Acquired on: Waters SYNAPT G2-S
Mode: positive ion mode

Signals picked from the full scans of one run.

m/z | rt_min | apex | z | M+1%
843.593 | 12.98 | 2.6e2 | - | -
458.347 | 12.98 | 2.3e2 | - | -
473.393 | 12.98 | 3.9e2 | - | -
1145.804 | 12.98 | 3.3e2 | - | -
904.755 | 12.98 | 2.6e2 | - | -
733.554 | 12.98 | 2.5e2 | - | -
885.721 | 12.99 | 4.1e2 | - | -
971.674 | 12.99 | 4.0e2 | - | -
955.754 | 12.99 | 3.8e2 | - | -
819.637 | 12.99 | 3.6e2 | - | -
634.455 | 12.99 | 3.6e2 | - | -
601.518 | 12.99 | 3.4e2 | - | -
845.575 | 12.99 | 3.2e2 | - | -
945.736 | 12.99 | 3.1e2 | 1 | 64
943.701 | 12.99 | 3.1e2 | 1 | 83
589.429 | 12.99 | 2.8e2 | - | -
716.557 | 12.99 | 2.8e2 | - | -
632.628 | 12.99 | 2.8e2 | - | -
778.656 | 12.99 | 2.4e2 | - | -
945.783 | 13.01 | 4.4e2 | 1 | 79
688.519 | 13.01 | 4.3e2 | - | -
730.933 | 13.01 | 3.0e2 | - | -
812.620 | 13.01 | 2.8e2 | - | -
228.230 | 13.02 | 3.7e2 | - | -
717.558 | 13.02 | 2.9e2 | - | -
701.527 | 13.02 | 2.8e2 | - | -
939.692 | 13.02 | 2.3e2 | - | -
761.590 | 13.02 | 4.4e2 | - | -
953.749 | 13.02 | 3.9e2 | - | -
1157.799 | 13.02 | 2.7e2 | - | -
286.337 | 13.02 | 3.4e2 | - | -
841.581 | 13.02 | 3.2e2 | 1 | 54
465.361 | 13.02 | 3.1e2 | - | -
785.577 | 13.02 | 2.5e2 | - | -
815.607 | 13.02 | 2.3e2 | - | -
629.502 | 13.02 | 2.3e2 | - | -
503.375 | 13.03 | 4.6e2 | - | -
615.494 | 13.03 | 4.0e2 | - | -
686.552 | 13.03 | 2.9e2 | - | -
644.393 | 13.03 | 2.4e2 | - | -
960.745 | 13.03 | 2.3e2 | - | -
631.570 | 13.03 | 5.6e2 | - | -
590.430 | 13.03 | 4.6e2 | - | -
502.373 | 13.03 | 3.8e2 | - | -
930.712 | 13.03 | 3.7e2 | - | -
632.563 | 13.03 | 3.5e2 | - | -
886.718 | 13.03 | 2.4e2 | - | -
792.656 | 13.03 | 2.3e2 | - | -
522.598 | 13.03 | 2.3e2 | - | -
397.294 | 13.03 | 2.3e2 | - | -
926.709 | 13.03 | 5.0e2 | - | -
575.503 | 13.03 | 4.7e2 | - | -
798.626 | 13.03 | 4.5e2 | - | -
468.393 | 13.03 | 4.3e2 | - | -
941.717 | 13.03 | 2.8e2 | - | -
761.584 | 13.04 | 4.6e2 | - | -
167.155 | 13.04 | 2.7e2 | - | -
942.726 | 13.05 | 4.1e2 | - | -
284.295 | 13.05 | 3.0e2 | - | -
799.553 | 13.05 | 2.5e2 | - | -
744.446 | 13.05 | 2.3e2 | - | -
787.592 | 13.05 | 4.3e2 | - | -
812.543 | 13.05 | 3.8e2 | 1 | 71
937.738 | 13.05 | 3.3e2 | - | -
925.681 | 13.05 | 3.3e2 | - | -
604.534 | 13.05 | 2.9e2 | - | -
731.437 | 13.05 | 2.8e2 | - | -
801.576 | 13.05 | 2.7e2 | - | -
784.575 | 13.05 | 2.3e2 | - | -
647.336 | 13.05 | 2.3e2 | - | -
955.738 | 13.05 | 3.9e2 | - | -
901.711 | 13.05 | 3.4e2 | - | -
941.682 | 13.05 | 2.6e2 | - | -
941.704 | 13.06 | 5.2e2 | - | -
579.318 | 13.06 | 5.0e2 | - | -
929.706 | 13.06 | 4.6e2 | - | -
333.278 | 13.06 | 4.0e2 | - | -
843.598 | 13.06 | 3.2e2 | - | -
505.351 | 13.06 | 3.1e2 | - | -
926.697 | 13.06 | 2.5e2 | - | -
623.292 | 13.06 | 2.3e2 | - | -
954.745 | 13.06 | 3.3e2 | - | -
413.324 | 13.06 | 3.2e2 | - | -
686.560 | 13.06 | 3.1e2 | - | -
617.512 | 13.06 | 2.8e2 | - | -
931.705 | 13.06 | 2.6e2 | - | -
783.612 | 13.06 | 2.4e2 | - | -
413.267 | 13.07 | 5.6e2 | - | -
797.624 | 13.07 | 5.5e2 | - | -
381.250 | 13.07 | 4.9e2 | - | -
575.501 | 13.07 | 4.0e2 | - | -
519.405 | 13.07 | 3.4e2 | - | -
689.521 | 13.07 | 3.3e2 | - | -
195.123 | 13.07 | 2.6e2 | - | -
795.616 | 13.07 | 3.0e2 | - | -
341.268 | 13.07 | 2.9e2 | - | -
777.579 | 13.07 | 2.5e2 | - | -
992.727 | 13.07 | 2.4e2 | - | -
507.369 | 13.07 | 2.4e2 | - | -
400.377 | 13.07 | 5.4e2 | - | -
393.308 | 13.07 | 4.1e2 | - | -
760.576 | 13.07 | 3.6e2 | - | -
901.693 | 13.07 | 3.1e2 | - | -
829.573 | 13.07 | 3.1e2 | - | -
645.506 | 13.07 | 2.5e2 | - | -
955.725 | 13.08 | 4.5e2 | 1 | 85
570.457 | 13.08 | 2.6e2 | - | -
804.601 | 13.08 | 2.3e2 | - | -
859.589 | 13.08 | 2.3e2 | - | -
926.704 | 13.08 | 5.5e2 | - | -
441.323 | 13.08 | 4.1e2 | - | -
618.623 | 13.08 | 3.8e2 | - | -
794.681 | 13.08 | 3.7e2 | - | -
685.556 | 13.08 | 3.6e2 | - | -
629.544 | 13.08 | 3.1e2 | - | -
601.478 | 13.08 | 3.0e2 | - | -
899.695 | 13.08 | 2.7e2 | - | -
799.601 | 13.08 | 2.4e2 | - | -
139.123 | 13.08 | 2.4e2 | - | -
413.262 | 13.09 | 3.9e2 | - | -
281.246 | 13.09 | 3.5e2 | - | -
614.487 | 13.09 | 3.5e2 | - | -
887.732 | 13.09 | 3.0e2 | - | -
965.700 | 13.09 | 2.9e2 | - | -
945.772 | 13.09 | 2.7e2 | - | -
897.666 | 13.09 | 2.6e2 | - | -
531.236 | 13.09 | 2.4e2 | - | -
458.346 | 13.09 | 2.3e2 | - | -
443.311 | 13.09 | 3.7e2 | - | -
615.499 | 13.09 | 3.6e2 | - | -
935.721 | 13.09 | 3.1e2 | - | -
324.324 | 13.09 | 2.9e2 | - | -
343.296 | 13.09 | 3.6e2 | - | -
632.624 | 13.09 | 3.5e2 | - | -
297.243 | 13.09 | 3.2e2 | - | -
277.216 | 13.09 | 3.2e2 | - | -
551.333 | 13.09 | 2.6e2 | - | -
546.400 | 13.10 | 5.5e2 | - | -
629.506 | 13.10 | 3.3e2 | - | -
761.578 | 13.10 | 3.2e2 | - | -
326.377 | 13.10 | 2.6e2 | - | -
171.149 | 13.10 | 2.4e2 | - | -
590.425 | 13.10 | 2.4e2 | - | -
580.532 | 13.10 | 3.8e2 | - | -
551.504 | 13.10 | 3.6e2 | - | -
937.749 | 13.10 | 3.4e2 | - | -
468.379 | 13.10 | 3.1e2 | - | -
798.626 | 13.10 | 3.0e2 | - | -
449.381 | 13.10 | 3.0e2 | - | -
601.521 | 13.10 | 3.0e2 | - | -
688.423 | 13.10 | 2.5e2 | - | -
943.703 | 13.10 | 5.2e2 | 1 | 66
941.694 | 13.10 | 4.8e2 | - | -
633.325 | 13.10 | 4.2e2 | - | -
793.667 | 13.10 | 3.4e2 | - | -
399.251 | 13.10 | 2.9e2 | - | -
657.582 | 13.10 | 2.7e2 | - | -
603.319 | 13.10 | 2.6e2 | - | -
228.230 | 13.10 | 2.5e2 | - | -
886.714 | 13.10 | 2.4e2 | - | -
910.716 | 13.12 | 5.0e2 | - | -
597.336 | 13.12 | 4.1e2 | - | -
505.392 | 13.12 | 3.2e2 | - | -
458.353 | 13.12 | 2.4e2 | - | -
350.255 | 13.12 | 4.2e2 | - | -
935.717 | 13.12 | 3.2e2 | - | -
827.631 | 13.12 | 2.7e2 | - | -
345.245 | 13.12 | 2.6e2 | - | -
776.574 | 13.12 | 2.5e2 | - | -
897.681 | 13.12 | 2.4e2 | - | -
812.545 | 13.13 | 3.4e2 | - | -
605.476 | 13.13 | 3.3e2 | - | -
403.361 | 13.13 | 2.4e2 | - | -
614.478 | 13.13 | 2.4e2 | - | -
381.253 | 13.13 | 2.3e2 | - | -
658.503 | 13.13 | 2.3e2 | - | -
393.298 | 13.14 | 5.6e2 | - | -
451.361 | 13.14 | 5.3e2 | - | -
930.745 | 13.14 | 5.2e2 | - | -
513.420 | 13.14 | 4.7e2 | - | -
204.086 | 13.14 | 3.7e2 | - | -
817.582 | 13.14 | 3.2e2 | - | -
586.592 | 13.14 | 2.7e2 | - | -
926.689 | 13.14 | 5.5e2 | - | -
365.278 | 13.14 | 5.3e2 | - | -
1131.778 | 13.14 | 5.1e2 | - | -
887.559 | 13.14 | 4.4e2 | - | -
513.372 | 13.14 | 3.9e2 | - | -
367.335 | 13.14 | 3.6e2 | - | -
935.733 | 13.14 | 3.5e2 | - | -
769.592 | 13.14 | 3.2e2 | - | -
644.395 | 13.14 | 2.8e2 | - | -
522.597 | 13.14 | 2.4e2 | - | -
884.705 | 13.14 | 2.4e2 | - | -
930.711 | 13.14 | 2.4e2 | - | -
591.496 | 13.14 | 4.2e2 | - | -
502.375 | 13.14 | 2.9e2 | - | -
629.550 | 13.14 | 2.9e2 | - | -
355.283 | 13.14 | 2.8e2 | - | -
589.484 | 13.15 | 3.9e2 | - | -
427.308 | 13.15 | 2.4e2 | - | -
959.707 | 13.15 | 3.6e2 | - | -
138.055 | 13.15 | 3.6e2 | - | -
383.309 | 13.15 | 3.4e2 | - | -
327.234 | 13.15 | 3.2e2 | - | -
951.713 | 13.15 | 3.1e2 | - | -
931.742 | 13.15 | 3.0e2 | - | -
1188.519 | 13.15 | 2.8e2 | - | -
813.547 | 13.15 | 2.4e2 | - | -
925.690 | 13.16 | 4.5e2 | - | -
474.400 | 13.16 | 3.3e2 | - | -
354.284 | 13.16 | 3.1e2 | - | -
957.734 | 13.16 | 2.7e2 | - | -
599.500 | 13.16 | 2.5e2 | - | -
936.739 | 13.16 | 2.5e2 | - | -
647.342 | 13.16 | 2.4e2 | - | -
907.695 | 13.16 | 2.3e2 | - | -
913.742 | 13.16 | 5.1e2 | 1 | 55
441.298 | 13.16 | 4.8e2 | - | -
843.607 | 13.16 | 3.1e2 | - | -
991.759 | 13.16 | 2.3e2 | - | -
925.705 | 13.16 | 5.5e2 | - | -
644.494 | 13.16 | 4.9e2 | - | -
467.369 | 13.16 | 4.3e2 | - | -
607.564 | 13.16 | 4.1e2 | - | -
970.746 | 13.16 | 2.5e2 | - | -
589.477 | 13.17 | 4.8e2 | - | -
672.525 | 13.17 | 4.6e2 | - | -
361.332 | 13.17 | 4.1e2 | - | -
465.355 | 13.17 | 3.3e2 | - | -
955.751 | 13.17 | 3.1e2 | - | -
930.756 | 13.17 | 2.9e2 | - | -
818.566 | 13.17 | 2.8e2 | - | -
597.332 | 13.17 | 2.8e2 | - | -
959.763 | 13.17 | 2.3e2 | - | -
797.631 | 13.17 | 5.6e2 | - | -
584.473 | 13.17 | 4.7e2 | - | -
792.682 | 13.17 | 4.2e2 | - | -
772.607 | 13.17 | 4.1e2 | - | -
381.251 | 13.17 | 4.0e2 | - | -
702.531 | 13.17 | 2.7e2 | - | -
956.725 | 13.17 | 2.6e2 | - | -
942.712 | 13.17 | 4.8e2 | - | -
491.372 | 13.17 | 4.4e2 | - | -
576.508 | 13.17 | 4.2e2 | - | -
883.694 | 13.17 | 4.0e2 | - | -
455.344 | 13.17 | 3.4e2 | - | -
688.527 | 13.17 | 2.5e2 | - | -
1132.784 | 13.18 | 4.0e2 | - | -
195.123 | 13.18 | 3.5e2 | - | -
801.579 | 13.18 | 3.1e2 | - | -
457.350 | 13.18 | 3.1e2 | - | -
228.233 | 13.18 | 2.8e2 | - | -
658.507 | 13.18 | 2.8e2 | - | -
606.608 | 13.18 | 2.6e2 | - | -
732.546 | 13.18 | 4.4e2 | - | -
663.461 | 13.18 | 3.6e2 | - | -
351.252 | 13.18 | 3.2e2 | - | -
483.371 | 13.18 | 3.1e2 | - | -
937.737 | 13.18 | 3.1e2 | - | -
355.282 | 13.18 | 2.8e2 | - | -
809.595 | 13.18 | 2.4e2 | - | -
341.263 | 13.19 | 5.5e2 | - | -
910.726 | 13.19 | 5.3e2 | - | -
941.688 | 13.19 | 4.2e2 | - | -
385.296 | 13.19 | 3.9e2 | - | -
945.785 | 13.19 | 3.7e2 | - | -
622.796 | 13.19 | 3.6e2 | - | -
133.086 | 13.19 | 3.6e2 | - | -
286.339 | 13.19 | 3.6e2 | - | -
282.280 | 13.19 | 3.5e2 | - | -
926.707 | 13.19 | 3.2e2 | - | -
923.696 | 13.19 | 3.1e2 | - | -
139.123 | 13.19 | 2.8e2 | - | -
167.033 | 13.19 | 2.4e2 | - | -
768.661 | 13.19 | 4.0e2 | - | -
951.721 | 13.19 | 3.5e2 | - | -
171.150 | 13.19 | 3.4e2 | - | -
603.315 | 13.19 | 2.8e2 | - | -
943.697 | 13.19 | 2.6e2 | - | -
479.372 | 13.19 | 3.4e2 | - | -
71.086 | 13.19 | 2.9e2 | - | -
716.552 | 13.19 | 2.7e2 | - | -
385.291 | 13.20 | 4.7e2 | - | -
787.581 | 13.20 | 3.9e2 | 1 | 57
815.601 | 13.20 | 2.7e2 | - | -
747.570 | 13.20 | 2.5e2 | - | -
888.567 | 13.20 | 2.5e2 | - | -
959.735 | 13.20 | 2.4e2 | - | -
953.743 | 13.20 | 3.9e2 | - | -
413.268 | 13.20 | 3.5e2 | - | -
955.761 | 13.20 | 3.2e2 | - | -
952.725 | 13.20 | 3.1e2 | - | -
601.471 | 13.20 | 2.7e2 | - | -
817.570 | 13.20 | 2.6e2 | - | -
666.639 | 13.20 | 2.4e2 | - | -
350.253 | 13.21 | 3.5e2 | - | -
505.384 | 13.21 | 2.8e2 | - | -
619.620 | 13.21 | 2.6e2 | - | -
519.405 | 13.21 | 2.6e2 | - | -
615.495 | 13.21 | 4.6e2 | - | -
937.750 | 13.21 | 3.8e2 | - | -
783.574 | 13.21 | 3.7e2 | - | -
570.456 | 13.21 | 3.2e2 | - | -
943.737 | 13.21 | 2.8e2 | - | -
187.145 | 13.21 | 2.6e2 | - | -
455.341 | 13.21 | 2.5e2 | - | -
501.224 | 13.21 | 2.4e2 | - | -
949.717 | 13.21 | 3.1e2 | - | -
869.720 | 13.21 | 2.5e2 | - | -
943.692 | 13.22 | 4.2e2 | - | -
385.304 | 13.22 | 3.2e2 | - | -
391.343 | 13.22 | 2.5e2 | - | -
319.284 | 13.22 | 4.2e2 | - | -
907.702 | 13.22 | 3.6e2 | - | -
956.733 | 13.22 | 3.4e2 | - | -
614.480 | 13.22 | 3.2e2 | - | -
597.332 | 13.22 | 3.1e2 | - | -
764.638 | 13.22 | 2.9e2 | - | -
841.575 | 13.22 | 2.9e2 | - | -
953.729 | 13.22 | 2.5e2 | - | -
578.519 | 13.22 | 4.9e2 | - | -
589.482 | 13.22 | 4.3e2 | - | -
942.727 | 13.22 | 3.8e2 | - | -
820.637 | 13.22 | 3.3e2 | - | -
599.502 | 13.22 | 3.3e2 | - | -
399.251 | 13.22 | 2.8e2 | - | -
605.482 | 13.22 | 2.7e2 | - | -
615.502 | 13.22 | 2.7e2 | - | -
762.594 | 13.22 | 2.4e2 | - | -
429.317 | 13.23 | 4.7e2 | - | -
350.257 | 13.23 | 3.7e2 | - | -
685.555 | 13.23 | 3.3e2 | - | -
883.690 | 13.23 | 3.1e2 | - | -
633.329 | 13.23 | 2.7e2 | - | -
1157.798 | 13.23 | 4.0e2 | - | -
1132.789 | 13.23 | 3.7e2 | - | -
967.727 | 13.23 | 3.1e2 | - | -
984.715 | 13.23 | 2.7e2 | - | -
469.329 | 13.23 | 2.7e2 | - | -
496.421 | 13.24 | 4.7e2 | - | -
688.526 | 13.24 | 3.7e2 | - | -
326.378 | 13.24 | 3.7e2 | - | -
286.336 | 13.24 | 3.5e2 | - | -
513.374 | 13.24 | 2.8e2 | - | -
901.685 | 13.24 | 2.8e2 | - | -
774.589 | 13.24 | 2.7e2 | - | -
885.709 | 13.24 | 4.4e2 | - | -
663.454 | 13.24 | 3.7e2 | - | -
204.087 | 13.24 | 3.5e2 | - | -
195.122 | 13.24 | 3.1e2 | - | -
942.700 | 13.24 | 2.8e2 | - | -
522.597 | 13.24 | 2.3e2 | - | -
393.297 | 13.27 | 4.9e2 | - | -
577.512 | 13.27 | 4.7e2 | - | -
657.578 | 13.27 | 2.5e2 | - | -
731.434 | 13.27 | 5.1e2 | - | -
843.580 | 13.27 | 3.8e2 | - | -
89.060 | 13.27 | 3.8e2 | - | -
843.606 | 13.27 | 3.0e2 | - | -
946.791 | 13.27 | 2.7e2 | - | -
838.654 | 13.27 | 2.4e2 | - | -
812.539 | 13.27 | 4.2e2 | - | -
939.686 | 13.27 | 3.9e2 | - | -
627.535 | 13.27 | 3.9e2 | - | -
377.325 | 13.27 | 2.3e2 | - | -
644.496 | 13.29 | 4.8e2 | - | -
325.213 | 13.29 | 2.9e2 | - | -
591.502 | 13.29 | 5.1e2 | - | -
551.507 | 13.29 | 3.7e2 | - | -
580.539 | 13.29 | 3.5e2 | - | -
385.296 | 13.29 | 3.0e2 | - | -
909.694 | 13.29 | 2.8e2 | - | -
776.575 | 13.29 | 2.8e2 | - | -
280.262 | 13.29 | 2.5e2 | - | -
631.490 | 13.29 | 2.4e2 | - | -
798.627 | 13.30 | 3.3e2 | - | -
794.686 | 13.30 | 3.1e2 | - | -
186.077 | 13.30 | 2.4e2 | - | -
787.572 | 13.30 | 2.4e2 | - | -
350.254 | 13.31 | 5.5e2 | - | -
405.358 | 13.31 | 5.1e2 | - | -
623.296 | 13.31 | 3.6e2 | - | -
946.722 | 13.31 | 3.0e2 | - | -
401.380 | 13.31 | 2.9e2 | - | -
773.590 | 13.31 | 2.6e2 | - | -
647.339 | 13.31 | 2.5e2 | - | -
111.092 | 13.31 | 5.6e2 | - | -
790.579 | 13.31 | 5.1e2 | - | -
584.472 | 13.31 | 4.9e2 | - | -
817.585 | 13.31 | 4.9e2 | - | -
170.129 | 13.31 | 4.9e2 | - | -
341.093 | 13.31 | 4.2e2 | - | -
792.561 | 13.31 | 3.5e2 | - | -
993.748 | 13.31 | 2.9e2 | - | -
967.717 | 13.31 | 2.8e2 | - | -
971.734 | 13.31 | 2.4e2 | - | -
591.496 | 13.32 | 4.4e2 | - | -
746.563 | 13.32 | 3.8e2 | - | -
955.701 | 13.32 | 3.7e2 | - | -
